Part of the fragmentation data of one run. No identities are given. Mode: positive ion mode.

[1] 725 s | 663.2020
mass/charge	Abund
663.2010	999
496.3336	21
467.3161	17
461.2934	15
438.2921	19
409.2740	15
380.2531	15
329.1609	27
255.1251	19
209.0824	16
197.0806	25
193.0855	17
181.0865	22
123.0433	46

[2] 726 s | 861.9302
mass/charge	Abund
861.9296	999
859.4250	7
813.5648	16
813.2349	22
812.8997	11
798.5564	9
642.4329	8
526.3430	9
497.3248	7
496.3305	9
467.3136	8
410.2647	7
117.0923	7
99.0834	10

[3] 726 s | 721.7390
mass/charge	Abund
721.7394	999
718.7350	25
718.4861	40
718.2332	27
403.1989	23
329.1610	38
271.1213	23
255.1222	39
197.0820	33
195.1038	25
183.0640	21
179.0715	21
137.0592	27
123.0449	31

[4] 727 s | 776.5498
mass/charge	Abund
583.3956	490
554.3759	659
525.8555	361
525.3553	738
496.8358	506
496.3336	915
467.8142	496
467.3129	948
447.2977	496
438.7953	467
438.2915	999
409.2702	855
389.2558	406
380.2497	504

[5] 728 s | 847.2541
mass/charge	Abund
847.2518	999
799.8893	14
799.5565	23
799.2203	46
798.8877	89
798.5546	120
798.2199	74
784.2128	16
783.8781	24
783.5452	23
533.3522	11
443.2307	10
271.1186	9
123.0435	19

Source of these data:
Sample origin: Mus musculus
MS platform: maXis
Preparation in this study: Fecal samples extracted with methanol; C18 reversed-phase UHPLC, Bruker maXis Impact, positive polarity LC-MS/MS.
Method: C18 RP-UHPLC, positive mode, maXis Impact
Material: feces
Extract: methanol
Dataset: SEED Mouse Fecal
MassIVE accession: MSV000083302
